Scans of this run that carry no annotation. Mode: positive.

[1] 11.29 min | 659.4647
- small peaks (<5%): 107.088 133.088 207.067 237.151 255.150 319.182 333.161 345.189 345.207 347.031 357.204 359.220 374.244 375.213 389.227 403.238 547.385 591.438 656.489
- mid-size peaks (5-20%): 225.071 243.091 249.106 310.278 312.304 657.506
- big peaks (>20%): 309.276 311.294 659.465

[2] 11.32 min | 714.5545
- small peaks (<5%): 228.205 283.255 341.299 367.354 412.411 421.346 429.286 455.304 577.471 629.953 647.453 712.630
- mid-size peaks (5-20%): 226.949 227.199 233.224 264.267 307.260 324.262 339.261 403.246 645.458 710.606 711.533 711.613 712.514 712.569
- big peaks (>20%): 323.258 714.552

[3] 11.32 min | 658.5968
- mid-size peaks (5-20%): 163.111 177.109 195.123 207.059 225.073 243.084 249.106 310.288 345.199 365.134 655.518 656.503
- big peaks (>20%): 309.276 311.294

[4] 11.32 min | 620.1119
- mid-size peaks (5-20%): 113.131 115.076 145.101 207.134 211.096 224.170 233.171 293.173 309.225 311.311 389.249 395.363 403.349 409.756 429.778 447.292 448.294 496.323 505.326 563.372 617.461 618.478
- big peaks (>20%): 117.092 175.134 227.200 228.202 283.263 307.190

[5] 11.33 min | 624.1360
- mid-size peaks (5-20%): 157.122 273.181 380.742 390.257 438.291 445.288 467.808 496.334 622.419 622.544
- big peaks (>20%): 115.074 117.091 175.134 186.123 227.199 228.205 233.173 291.215 313.198 369.237 389.249 409.266 447.294 467.308 505.333 563.376 621.425 621.539

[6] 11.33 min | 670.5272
- mid-size peaks (5-20%): 132.089 161.097 217.117 243.100 244.019 245.223 269.195 283.261 307.260 309.280 311.284 344.234 361.203 365.137 374.928 384.169 384.223 385.228 388.253 401.224 667.519 667.564 668.504
- big peaks (>20%): 323.254 325.205 383.219 387.245 670.529

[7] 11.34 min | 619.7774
- small peaks (<5%): 197.115 396.368
- mid-size peaks (5-20%): 115.072 151.071 157.121 214.171 215.142 228.199 231.149 255.234 283.275 291.213 307.194 311.287 312.299 361.227 389.253 397.384 438.797 445.274 447.295 505.335 563.374 603.413 616.573 617.477
- big peaks (>20%): 117.091 227.200

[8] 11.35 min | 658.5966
- small peaks (<5%): 207.066 227.198 228.143 249.107 257.150 333.165 371.231 373.191 403.248
- mid-size peaks (5-20%): 225.077 265.214 310.283 312.298 317.208 343.216 345.189 373.240 375.214 375.246 655.472 656.484
- big peaks (>20%): 309.279 311.292

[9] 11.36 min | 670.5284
- mid-size peaks (5-20%): 173.121 228.213 245.310 279.234 279.266 280.184 307.257 324.255 343.219 365.139 365.205 383.212 385.195 387.205 388.246 411.251 597.386 621.435 667.491 668.482 668.522 668.571
- big peaks (>20%): 309.279 323.256 385.237 387.246 667.581 670.535

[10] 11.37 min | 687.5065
- small peaks (<5%): 192.145 233.094 301.179 309.276 401.282 621.438 683.609 684.547 685.933
- mid-size peaks (5-20%): 119.087 283.256 339.333 402.233 403.241 684.495
- big peaks (>20%): 401.229 685.497 687.512

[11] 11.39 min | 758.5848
- mid-size peaks (5-20%): 175.128 227.129 228.205 262.263 309.173 319.185 325.280 358.997 363.183 429.248 429.367 497.359 723.587
- big peaks (>20%): 123.124 137.093 184.074 227.199 231.176 258.129 319.217 369.244 416.321 442.331 445.234 445.279 755.545 755.590 756.549

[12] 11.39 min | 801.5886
- mid-size peaks (5-20%): 152.105 157.050 157.123 160.125 166.125 175.131 185.128 203.140 209.188 227.198 227.949 233.150 267.160 309.277 335.180 337.106 391.212 413.285 478.324 507.359 545.336 621.414 744.867 798.533 799.655
- big peaks (>20%): 228.203 799.581 801.589

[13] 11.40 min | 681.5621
- small peaks (<5%): 678.533
- mid-size peaks (5-20%): 283.263 284.266 338.105 401.232 679.548
- big peaks (>20%): 337.105 365.135 366.138 681.561

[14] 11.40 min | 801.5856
- mid-size peaks (5-20%): 145.107 149.056 184.112 185.123 210.149 215.139 228.138 233.177 278.222 291.218 305.221 315.137 318.139 337.113 365.138 417.232 443.346 546.357 590.496 641.467 709.945 732.639 783.591 797.573
- big peaks (>20%): 798.570 798.644 799.584 801.586

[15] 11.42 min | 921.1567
- mid-size peaks (5-20%): 143.105
- big peaks (>20%): 117.086 157.121 175.131 186.123 194.203 233.173 244.164 262.195 270.706 276.184 357.770 465.854 476.336 483.355 519.371 523.383 563.404 577.520 732.546 737.497 917.130 917.710 917.787 918.115 918.630 918.714 919.654

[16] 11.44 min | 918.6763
- big peaks (>20%): 115.076 173.113 175.132 176.138 216.928 226.954 233.181 273.179 275.226 291.216 302.200 328.740 360.772 365.134 366.140 389.238 425.312 447.319 454.352 505.337 506.342 563.389 577.469 738.506 852.617 915.602 915.681 916.605

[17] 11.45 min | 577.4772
- mid-size peaks (5-20%): 97.029 97.097 145.103 152.121 183.096 183.119 195.134 227.264 228.201 241.192 261.110 263.161 263.213 267.153 269.121 289.169 319.225 321.227 322.242 365.132 378.318 501.284 575.326 575.406
- big peaks (>20%): 227.198 337.100 575.464 577.479

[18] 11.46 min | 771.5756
- mid-size peaks (5-20%): 109.021 145.099 171.113 179.178 184.070 221.038 227.198 233.077 255.246 257.196 304.125 315.270 331.187 337.102 345.306 370.270 423.366 485.280 487.267 628.535 704.611 705.493 767.596 768.532 768.599
- big peaks (>20%): 487.305 769.612 771.570

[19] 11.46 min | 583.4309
- small peaks (<5%): 149.134 175.116 195.174 223.148 281.246 283.263 302.188
- mid-size peaks (5-20%): 206.097 300.164 301.177 317.249 323.251 329.203 345.243 517.361
- big peaks (>20%): 299.163 581.471 583.430

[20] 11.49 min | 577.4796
- small peaks (<5%): 129.065 133.083 223.136 233.080 245.223 265.142 325.210 385.339 466.313 575.272
- mid-size peaks (5-20%): 133.098 145.100 183.101 227.234 228.206 261.105 262.145 337.101 365.131 463.301
- big peaks (>20%): 227.199 319.221 575.458 577.476

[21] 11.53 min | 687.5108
- small peaks (<5%): 102.066 216.116 247.090 327.143 329.202 339.328 375.180 377.239 502.672 545.439 617.506 684.503
- mid-size peaks (5-20%): 135.107 173.108 183.107 249.114 257.240 283.264 284.265 317.170 389.227 402.229 640.480 684.573
- big peaks (>20%): 401.228 403.234 685.503 687.512

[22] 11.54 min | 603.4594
- small peaks (<5%): 306.178 349.233
- mid-size peaks (5-20%): 297.280 317.170 320.193 347.220 365.134 366.143 601.475
- big peaks (>20%): 319.188 603.457

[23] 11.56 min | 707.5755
- small peaks (<5%): 280.259 397.373
- mid-size peaks (5-20%): 227.199 310.282 312.294 366.136 705.523
- big peaks (>20%): 311.292 365.135 707.576

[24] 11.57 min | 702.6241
- small peaks (<5%): 226.162 337.283
- mid-size peaks (5-20%): 95.087 163.074 169.096 226.949 251.181 291.270 419.235 503.404 699.546 700.527 700.585
- big peaks (>20%): 309.277 310.281 311.292 365.132

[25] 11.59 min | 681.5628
- small peaks (<5%): 183.100 367.142 401.233
- mid-size peaks (5-20%): 338.107 679.540
- big peaks (>20%): 337.104 365.135 366.140 681.560

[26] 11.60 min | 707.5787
- small peaks (<5%): 309.278 312.302
- mid-size peaks (5-20%): 184.074 228.204 311.293 366.141 705.521
- big peaks (>20%): 227.199 365.136 707.578

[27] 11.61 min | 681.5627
- small peaks (<5%): 679.542
- mid-size peaks (5-20%): 338.106 367.143
- big peaks (>20%): 337.103 365.135 366.139 681.562

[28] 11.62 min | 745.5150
- big peaks (>20%): 115.077 117.090 157.124 186.123 215.148 233.176 273.186 291.211 309.278 380.246 389.252 438.287 447.295 448.288 467.306 496.328 505.344 563.378 564.373 621.416 622.416 676.582 677.574 679.459 680.459 737.511 743.553 745.519

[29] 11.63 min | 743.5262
- big peaks (>20%): 99.082 117.092 157.122 175.133 186.123 215.144 226.952 233.174 244.168 273.187 291.220 302.207 309.274 389.249 409.266 438.285 447.295 467.303 496.329 505.339 525.352 554.368 563.377 621.422 622.429 679.457 737.502 738.500

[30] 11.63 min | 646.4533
- mid-size peaks (5-20%): 115.078 313.197
- big peaks (>20%): 87.044 117.092 157.120 175.133 177.119 186.123 233.173 244.163 283.262 289.197 331.207 337.110 371.241 380.250 380.747 387.232 389.253 429.287 447.292 505.335 506.341 563.375 564.378 621.419 643.486 644.499

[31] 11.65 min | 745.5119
- big peaks (>20%): 99.080 117.090 157.122 175.131 186.128 215.142 233.175 244.166 273.189 302.203 309.283 380.245 389.259 409.273 438.285 447.293 467.303 505.342 525.347 563.380 564.377 621.427 677.587 679.456 680.461 737.503 743.568 745.518

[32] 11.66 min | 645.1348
- mid-size peaks (5-20%): 197.115 234.177 291.216 351.234 445.274 448.298 561.361 564.373 622.424
- big peaks (>20%): 115.075 117.091 157.121 175.132 186.123 233.175 244.165 309.276 331.207 387.238 389.251 409.265 447.293 503.316 505.335 563.375 621.414 642.473 643.489

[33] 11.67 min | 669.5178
- mid-size peaks (5-20%): 135.118 162.996 165.126 175.153 177.052 179.109 215.153 227.197 329.205 359.151 380.238 383.221 386.241 388.259 389.234 397.262 411.286 413.306 531.401 599.469 666.520 667.565
- big peaks (>20%): 365.134 385.232 387.245 666.572 667.498 669.521

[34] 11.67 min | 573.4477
- small peaks (<5%): 228.202 285.187 365.136
- mid-size peaks (5-20%): 255.233 283.260 337.101
- big peaks (>20%): 227.200 261.147

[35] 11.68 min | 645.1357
- mid-size peaks (5-20%): 99.082 166.128 234.181 313.194 331.232 409.262 466.297 564.371
- big peaks (>20%): 115.075 117.090 157.123 175.133 186.121 233.173 244.162 291.213 380.246 389.250 409.767 438.295 447.291 448.295 467.304 505.336 563.379 621.415 622.429 643.485

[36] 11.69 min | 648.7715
- small peaks (<5%): 186.123 380.241 409.261 467.807 505.331 645.459 646.497
- mid-size peaks (5-20%): 117.091 175.135 233.177 338.104 389.251 447.293 467.307 563.376 621.421 648.774
- big peaks (>20%): 337.104

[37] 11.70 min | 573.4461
- small peaks (<5%): 261.111
- mid-size peaks (5-20%): 261.146 291.192 337.104
- big peaks (>20%): 227.200 283.262

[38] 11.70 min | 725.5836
- mid-size peaks (5-20%): 117.088 133.089 135.004 139.077 164.010 175.130 218.121 233.150 233.171 249.147 255.937 257.160 284.264 302.174 317.211 377.230 412.362 470.284 657.462 681.489 722.527 722.598 722.632
- big peaks (>20%): 227.201 411.357 469.286 723.585 725.583

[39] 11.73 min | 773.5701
- mid-size peaks (5-20%): 85.104 133.087 139.109 145.100 149.133 165.120 177.109 177.165 183.101 184.068 187.149 250.155 309.219 333.202 337.237 355.074 365.134 377.316 407.372 423.250 475.366 485.116 704.614 705.620 769.565 770.597
- big peaks (>20%): 771.599 773.569

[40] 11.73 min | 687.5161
- small peaks (<5%): 179.097 199.147 229.164 329.134 684.509
- mid-size peaks (5-20%): 283.261 337.312 501.393
- big peaks (>20%): 401.228 402.233 403.243 685.507 687.521

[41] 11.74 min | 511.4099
- small peaks (<5%): 95.084 119.085 149.099 422.472
- mid-size peaks (5-20%): 226.950 228.143 240.265 256.262 365.131 445.049
- big peaks (>20%): 227.140 511.412

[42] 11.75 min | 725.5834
- mid-size peaks (5-20%): 123.042 150.061 175.143 176.130 183.116 191.106 206.135 227.193 228.200 253.159 279.278 284.267 337.272 345.242 352.225 385.244 401.218 407.217 411.355 474.303 512.414 569.456 657.532 722.562
- big peaks (>20%): 283.262 469.290 723.558 725.582

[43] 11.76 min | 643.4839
- mid-size peaks (5-20%): 215.144 244.164 313.200 331.206 390.256 448.293 564.367 622.421 640.519 641.483
- big peaks (>20%): 115.077 117.090 157.121 175.132 186.122 233.175 273.186 291.216 309.226 371.237 389.253 438.284 447.293 467.309 503.319 505.333 563.373 621.414

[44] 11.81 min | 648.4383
- mid-size peaks (5-20%): 115.074 117.092 157.122 175.133 186.122 215.147 233.178 244.165 313.194 331.206 338.105 380.247 409.261 438.288 448.299 496.325 503.312 505.333 506.337 564.369 619.405 622.419
- big peaks (>20%): 337.104 389.251 447.289 563.374 621.419 648.438

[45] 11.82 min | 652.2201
- mid-size peaks (5-20%): 338.106 648.439 648.768 649.101
- big peaks (>20%): 337.104

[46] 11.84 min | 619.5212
- small peaks (<5%): 99.046 135.115 147.011 147.080 148.124 149.095 201.161 228.146 240.105 249.114 267.270 303.110 307.183 308.119 333.198 367.326 439.389 540.008 616.594
- mid-size peaks (5-20%): 137.094 228.204 306.175 311.291 312.302
- big peaks (>20%): 227.198 305.170 617.476 619.524

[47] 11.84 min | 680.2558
- small peaks (<5%): 395.251 677.510
- mid-size peaks (5-20%): 283.264 284.258 338.108
- big peaks (>20%): 337.103 365.136 366.139

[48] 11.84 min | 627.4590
- mid-size peaks (5-20%): 143.086 151.110 157.126 167.100 168.110 183.105 195.101 201.090 211.099 217.123 243.166 261.179 277.166 283.263 297.142 302.175 316.154 319.184 325.275 369.253 371.245 371.274 472.381 473.387 529.425
- big peaks (>20%): 317.176 471.379 625.494

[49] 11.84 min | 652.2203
- small peaks (<5%): 648.443
- mid-size peaks (5-20%): 648.778 649.110
- big peaks (>20%): 337.103 338.109

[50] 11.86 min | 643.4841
- mid-size peaks (5-20%): 115.075 186.126 206.135 273.192 331.203 380.252 506.333 545.354 564.378
- big peaks (>20%): 117.091 157.122 175.132 233.174 251.181 291.214 313.196 389.252 409.261 437.277 438.290 447.289 448.289 505.332 563.374 621.417 622.427 641.514 643.490

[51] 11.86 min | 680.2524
- small peaks (<5%): 677.537 678.569
- mid-size peaks (5-20%): 283.262 338.105 366.141
- big peaks (>20%): 337.104 365.135

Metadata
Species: Homo sapiens
MS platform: maXis
Study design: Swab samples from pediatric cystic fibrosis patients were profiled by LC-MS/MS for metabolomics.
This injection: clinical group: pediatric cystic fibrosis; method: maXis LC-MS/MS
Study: Pediatric CF samples
Accession: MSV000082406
